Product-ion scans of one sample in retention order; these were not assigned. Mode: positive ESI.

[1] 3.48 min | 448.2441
* 181.0845 -> 49
* 207.0923 -> 586
* 208.0957 -> 1000
* 209.0992 -> 554
* 210.1027 -> 47
* 211.1445 -> 84
* 212.1481 -> 131
* 213.1508 -> 63
* 448.2441 -> 42

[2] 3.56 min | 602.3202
* 180.1024 -> 58
* 202.0844 -> 250
* 255.1492 -> 68
* 298.1418 -> 70
* 299.1382 -> 49
* 327.1681 -> 1000
* 328.1715 -> 183

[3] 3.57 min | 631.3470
* 202.0844 -> 243
* 327.1682 -> 1000
* 328.1716 -> 193

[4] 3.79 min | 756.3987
* 91.8878 -> 51
* 91.8907 -> 61
* 180.1022 -> 198
* 343.1654 -> 1000
* 344.1699 -> 154
* 466.2338 -> 125
* 467.2392 -> 70
* 508.2454 -> 81

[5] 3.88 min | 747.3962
* 124.0761 -> 67
* 180.1023 -> 592
* 181.1055 -> 61
* 207.0921 -> 1000
* 208.0958 -> 122
* 211.1445 -> 99
* 303.1706 -> 122
* 417.2288 -> 56
* 445.2350 -> 267
* 446.2381 -> 62

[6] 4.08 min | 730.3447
* 162.0913 -> 80
* 180.1022 -> 50
* 299.1028 -> 197
* 317.1133 -> 1000
* 318.1167 -> 178

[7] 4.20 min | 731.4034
* 124.0760 -> 75
* 180.1023 -> 765
* 181.0975 -> 69
* 181.1056 -> 77
* 195.1498 -> 95
* 207.0921 -> 1000
* 208.0955 -> 135
* 303.1705 -> 211
* 429.2400 -> 338
* 430.2432 -> 100

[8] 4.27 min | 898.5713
* 213.1643 -> 43
* 245.1537 -> 47
* 319.2423 -> 45
* 337.2530 -> 58
* 339.2688 -> 58
* 355.2635 -> 1000
* 356.2669 -> 235
* 357.2793 -> 373
* 358.2824 -> 91
* 373.2740 -> 565
* 374.2775 -> 137
* 426.3217 -> 119

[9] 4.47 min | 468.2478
* 136.0761 -> 116
* 164.0707 -> 512
* 180.1022 -> 238
* 285.1599 -> 125
* 343.1655 -> 828
* 344.1726 -> 1000
* 345.1767 -> 194
* 468.2495 -> 260

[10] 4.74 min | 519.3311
* 69.0703 -> 73
* 71.0495 -> 65
* 79.0546 -> 59
* 81.0701 -> 101
* 83.0859 -> 54
* 91.8888 -> 81
* 93.0702 -> 90
* 95.0857 -> 62
* 97.0651 -> 74
* 99.0806 -> 71
* 105.0703 -> 83
* 107.0859 -> 111
* 119.0859 -> 95
* 121.1015 -> 118
* 125.0965 -> 62
* 133.1017 -> 101
* 135.0811 -> 54
* 147.1171 -> 62
* 149.0960 -> 74
* 149.1328 -> 63
* 161.1329 -> 56
* 166.0871 -> 57
* 195.1385 -> 59
* 219.1381 -> 58
* 233.1544 -> 60
* 261.1468 -> 70
* 263.1627 -> 72
* 519.3307 -> 1000

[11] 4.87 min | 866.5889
* 80.9481 -> 575
* 82.9451 -> 249
* 91.8900 -> 79
* 147.1174 -> 44
* 149.1327 -> 41
* 339.2690 -> 71
* 357.2791 -> 1000
* 358.2822 -> 251
* 375.2893 -> 67
* 473.2414 -> 78

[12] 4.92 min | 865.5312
* 80.9481 -> 1000
* 82.9451 -> 111
* 357.2791 -> 459
* 358.2824 -> 64
* 437.2642 -> 116
* 473.2408 -> 260
* 474.2449 -> 56
* 475.2372 -> 46

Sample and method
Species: Homo sapiens
MS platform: Q Exactive
Preparation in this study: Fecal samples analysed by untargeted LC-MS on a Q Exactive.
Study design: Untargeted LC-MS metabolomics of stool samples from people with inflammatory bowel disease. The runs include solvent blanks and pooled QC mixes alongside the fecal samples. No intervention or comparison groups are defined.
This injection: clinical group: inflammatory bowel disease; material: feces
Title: IBD Stool Samples Metabolomics
